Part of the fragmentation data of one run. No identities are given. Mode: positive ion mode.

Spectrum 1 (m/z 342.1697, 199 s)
219.0806 ... 13
222.0663 ... 16
237.0916 ... 34
265.0856 ... 100
266.0898 ... 20
282.0876 ... 46
297.1119 ... 94
298.1148 ... 12
299.1263 ... 10
342.1699 ... 51

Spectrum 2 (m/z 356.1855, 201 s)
226.0968 ... 8
257.1167 ... 13
265.0856 ... 6
279.1015 ... 8
280.1086 ... 22
284.1032 ... 8
285.1122 ... 20
296.1044 ... 17
311.1274 ... 17
356.1855 ... 100

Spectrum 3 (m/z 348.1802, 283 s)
86.0984 ... 11
112.0768 ... 9
135.0440 ... 100
136.0490 ... 8
169.0645 ... 4
199.0762 ... 8
201.0888 ... 4
227.0723 ... 12
330.1691 ... 32
331.1755 ... 6

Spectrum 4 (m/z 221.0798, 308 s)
103.0552 ... 8
105.0325 ... 9
115.0551 ... 99
116.0579 ... 14
135.0443 ... 100
143.0498 ... 43
159.0432 ... 9
171.0463 ... 21
173.0594 ... 9
201.0556 ... 17

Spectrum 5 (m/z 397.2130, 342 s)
138.0926 ... 10
145.0284 ... 12
163.0383 ... 3
175.0393 ... 100
176.0417 ... 9
312.1201 ... 16
313.1303 ... 3

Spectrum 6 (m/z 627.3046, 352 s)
135.0470 ... 3
149.0192 ... 4
350.1367 ... 5
351.1395 ... 6
354.1673 ... 100
355.1703 ... 22
356.1745 ... 4
542.0234 ... 3
624.0344 ... 42
625.0298 ... 6

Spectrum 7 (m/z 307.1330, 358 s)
135.0440 ... 75
138.0903 ... 40
149.0584 ... 32
160.9929 ... 56
173.0608 ... 40
179.0024 ... 49
185.0120 ... 41
197.0126 ... 100
215.0215 ... 59
215.0720 ... 40

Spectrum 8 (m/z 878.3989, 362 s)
308.1258 ... 100
309.1291 ... 19
326.1361 ... 16
447.6859 ... 6
456.6905 ... 24
457.1921 ... 14
457.6938 ... 5
590.2534 ... 11
590.7548 ... 10
593.2622 ... 4

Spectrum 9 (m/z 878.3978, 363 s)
308.1259 ... 100
309.1290 ... 19
326.1361 ... 16
327.1395 ... 3
447.6859 ... 3
456.6906 ... 12
457.1922 ... 7
590.2535 ... 5
590.7548 ... 4
593.2616 ... 4

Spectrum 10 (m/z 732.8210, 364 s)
305.1188 ... 11
314.1226 ... 18
447.6859 ... 58
448.1888 ... 33
448.6886 ... 13
456.6909 ... 100
457.1930 ... 55
457.6909 ... 18
590.2505 ... 10
590.7546 ... 8

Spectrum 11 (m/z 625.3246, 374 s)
324.1576 ... 100
325.1607 ... 23
326.1638 ... 2
393.9717 ... 2
475.9936 ... 2
477.9890 ... 4
540.0072 ... 11
558.0166 ... 4
622.0292 ... 90
623.0309 ... 24

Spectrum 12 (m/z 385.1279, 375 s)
131.0504 ... 14
133.0679 ... 5
135.0454 ... 32
161.0609 ... 12
165.0550 ... 100
166.0593 ... 8
173.0584 ... 9
189.0521 ... 6
367.1148 ... 5
382.1974 ... 8

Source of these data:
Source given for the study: food metagenome
Acquired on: maXis
Study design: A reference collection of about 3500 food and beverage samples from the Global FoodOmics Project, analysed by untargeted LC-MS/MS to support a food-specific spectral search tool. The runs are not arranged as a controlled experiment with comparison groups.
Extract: ethanol
Method: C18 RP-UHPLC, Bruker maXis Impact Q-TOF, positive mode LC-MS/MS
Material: food and beverage
Data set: Global Foodomics dataset 3500
